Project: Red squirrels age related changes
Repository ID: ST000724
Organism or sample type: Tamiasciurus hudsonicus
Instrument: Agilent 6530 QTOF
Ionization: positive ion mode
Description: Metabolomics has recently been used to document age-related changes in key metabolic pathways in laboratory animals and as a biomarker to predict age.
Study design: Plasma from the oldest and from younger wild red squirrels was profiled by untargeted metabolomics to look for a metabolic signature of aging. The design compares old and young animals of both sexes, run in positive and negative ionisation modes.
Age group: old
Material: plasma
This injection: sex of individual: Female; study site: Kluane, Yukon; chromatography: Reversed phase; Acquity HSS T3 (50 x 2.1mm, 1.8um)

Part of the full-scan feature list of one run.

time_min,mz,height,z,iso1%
21.65,287.237,5.3e4,1,24
21.67,319.226,2.6e5,1,20
21.67,443.246,2.7e4,1,29
21.69,373.236,1.1e5,1,23
21.70,317.210,3.2e5,1,19
21.70,295.227,1.7e5,1,19
21.70,667.456,3.0e4,1,45
21.71,341.210,4.1e4,1,23
21.71,277.217,3.8e4,1,21
21.71,325.217,3.7e4,1,23
21.71,335.220,8.8e4,-,-
21.71,518.325,7.4e4,1,32
21.72,293.209,2.7e4,1,19
21.72,540.308,2.7e4,1,33
21.73,494.325,1.1e5,1,28
21.73,516.308,3.9e4,1,31
21.76,425.232,3.1e4,1,27
21.76,429.298,2.6e4,1,27
21.79,309.205,1.9e5,1,18
21.79,199.169,2.6e4,1,15
21.81,321.240,2.4e5,1,18
21.83,343.225,1.6e5,1,20
21.83,303.232,8.8e4,-,-
21.83,380.256,8.3e4,1,20
21.84,542.323,7.1e4,1,34
21.84,361.236,6.2e4,1,21
21.84,564.307,3.0e4,1,33
21.86,347.220,3.3e5,1,20
21.86,325.237,3.7e4,-,-
21.86,307.226,3.0e4,1,21
21.86,385.203,9.2e4,1,20
21.86,363.221,6.8e4,1,21
21.87,518.325,6.2e5,1,28
21.87,540.307,2.7e5,1,28
21.87,278.639,3.1e4,2,30
21.89,319.225,2.7e5,1,20
21.89,341.209,1.1e5,-,-
21.89,297.243,9.1e4,-,-
21.92,779.425,2.5e5,-,-
21.92,781.427,4.8e4,1,30
21.95,373.236,1.2e5,1,22
21.98,319.225,1.9e5,1,19
21.98,279.232,3.2e4,1,23
21.99,297.242,6.2e4,-,-
22.01,542.323,4.1e5,1,28
22.01,520.341,1.4e6,1,30
22.01,279.648,7.1e4,2,29
22.04,544.341,3.5e5,1,30
22.04,482.325,2.1e5,1,25
22.04,341.210,1.6e5,1,22
22.04,566.323,8.3e4,1,30
22.04,504.307,6.5e4,1,27
22.05,287.237,5.0e4,1,23
22.05,478.294,4.9e4,1,30
22.05,568.339,2.8e4,1,34
22.06,347.220,5.5e4,1,22
22.06,641.403,3.6e4,1,39
22.06,502.295,3.5e4,-,-
22.09,125.986,6.7e4,-,-
22.09,246.186,4.1e4,1,18
22.09,84.960,2.8e4,-,-
22.10,321.241,1.0e5,1,19
22.10,429.320,9.4e4,1,26
22.10,337.237,3.0e4,1,21
22.11,473.346,1.1e5,1,25
22.11,281.248,2.9e4,1,19
22.12,279.647,8.6e4,2,31
22.12,517.371,6.2e4,1,30
22.13,542.322,5.7e5,1,28
22.13,539.313,6.6e4,2,61
22.13,798.976,3.0e4,2,88
22.14,520.340,3.6e6,1,30
22.16,544.340,7.3e5,1,31
22.16,566.322,9.7e4,1,32
22.16,568.339,4.6e4,1,32
22.16,997.624,3.3e4,1,57
22.17,478.294,1.2e5,1,25
22.19,496.341,1.3e6,1,27
22.19,991.674,1.4e5,1,40
22.20,518.324,2.4e5,1,26
22.20,267.648,3.9e4,2,28
22.20,668.414,2.8e4,1,37
22.21,508.340,4.7e4,1,29
22.22,415.214,8.1e4,1,21
22.22,618.376,3.9e4,1,37
22.22,866.514,3.5e4,1,45
22.22,373.235,3.2e4,1,25
22.24,125.986,4.8e4,-,-
22.24,864.500,4.4e4,1,47
22.24,842.517,3.8e4,1,50
22.24,333.241,2.9e4,1,20
22.25,546.357,5.6e4,1,34
22.26,331.225,2.3e5,1,20
22.26,309.243,1.0e5,1,20
22.26,387.251,9.7e4,1,24
22.26,672.385,7.2e4,1,35
22.26,365.269,3.3e4,1,26
22.27,321.241,5.9e5,1,19
22.27,281.248,1.3e5,1,20
22.27,650.402,1.3e5,1,35
22.27,299.258,1.1e5,1,20
22.27,596.360,5.6e4,1,32
22.29,518.322,5.7e5,1,26
22.29,267.647,5.0e4,2,29
22.30,515.312,6.2e4,2,57
22.30,610.371,5.2e4,1,33
22.30,762.976,2.9e4,2,88
22.31,496.340,3.8e6,1,29
22.31,991.671,2.6e6,1,56
22.34,522.356,2.7e5,1,29
22.35,580.359,6.0e4,1,32
22.36,546.355,2.8e5,1,30
22.36,568.337,6.6e4,1,32
22.37,594.376,5.4e5,1,31
22.37,648.385,1.6e5,1,33
22.38,676.416,4.9e4,1,39
22.38,616.357,3.2e4,-,-
22.39,718.427,4.7e4,1,34
22.39,570.354,3.9e4,1,44
22.39,125.986,3.6e4,1,5
22.40,818.588,4.0e4,1,49
22.40,704.412,3.7e4,1,39
22.40,506.359,2.8e4,1,36
22.40,692.413,2.7e4,1,37
22.41,636.387,5.8e4,1,34
22.41,471.346,5.4e4,1,34
22.41,529.349,4.3e4,1,33
22.41,682.427,4.2e4,1,38
22.41,429.318,2.8e4,1,28
22.41,329.246,2.7e4,1,17
22.43,522.356,3.0e6,1,31
22.43,544.338,4.9e5,1,28
22.43,541.328,4.9e4,2,61
22.45,280.655,5.5e4,-,-
22.46,480.309,5.7e4,1,27
22.47,620.392,1.9e5,1,35
22.47,513.355,6.8e4,1,32
22.47,455.351,4.4e4,1,34
22.48,622.407,8.5e4,1,30
22.48,676.419,2.7e4,1,38
22.49,826.519,2.9e4,1,48
22.50,329.245,3.6e4,1,22
22.50,652.418,3.1e4,1,34
22.50,848.510,3.0e4,1,51
22.50,730.431,2.8e4,1,39
22.51,708.444,2.8e4,1,42
22.52,510.356,7.7e5,1,28
22.52,377.267,2.7e5,1,22
22.52,532.338,2.2e5,1,28
22.52,355.284,7.4e4,1,23
22.55,636.422,9.3e4,1,36
22.55,690.430,3.9e4,1,39
22.55,662.405,2.6e4,-,-
22.56,548.372,1.9e5,1,30
22.56,482.361,9.5e4,1,26
22.56,570.353,4.6e4,1,33
22.56,608.392,3.6e4,1,33
22.56,844.528,2.8e4,1,50
22.57,696.443,9.1e4,1,40
22.57,718.428,5.4e4,1,41
22.57,666.433,5.2e4,1,40
22.57,746.458,4.6e4,1,41
22.57,688.420,4.3e4,1,36
22.57,734.454,3.2e4,1,41
22.57,750.454,2.7e4,1,38
22.57,668.403,2.7e4,-,-
22.58,279.232,7.5e4,1,19
22.58,646.405,5.4e4,1,36
22.59,854.547,2.8e4,1,47
22.60,832.563,3.4e4,1,51
22.61,524.371,1.2e6,1,29
22.61,546.352,2.3e5,1,28
22.61,281.662,3.0e4,2,31
22.62,650.435,1.3e5,1,36
22.62,704.443,4.9e4,1,39
22.62,672.420,4.3e4,1,39
22.63,678.432,1.5e5,1,37
22.63,652.423,4.7e4,1,33
22.63,700.418,4.4e4,1,41
22.64,508.376,1.5e5,1,28
22.64,624.386,5.4e4,1,33
22.64,692.434,3.4e4,1,43
22.65,694.428,1.1e5,1,35
22.66,638.402,3.7e5,1,34
22.66,664.424,4.2e4,1,37
22.66,662.427,4.1e4,-,-
22.66,610.405,2.9e4,1,35
22.67,608.394,5.8e4,1,29
22.67,303.232,4.6e4,1,20
22.69,524.372,2.6e6,1,30
22.71,482.325,2.9e4,1,29
22.72,622.409,2.7e5,1,34
22.73,808.569,8.5e4,1,47
22.76,828.932,1.2e5,1,48
22.76,718.780,6.1e4,1,40
22.76,850.937,6.0e4,1,46
22.76,806.933,5.1e4,1,47
22.76,831.951,3.9e4,-,-
22.76,844.943,3.2e4,1,49
22.76,550.613,1.3e5,1,30
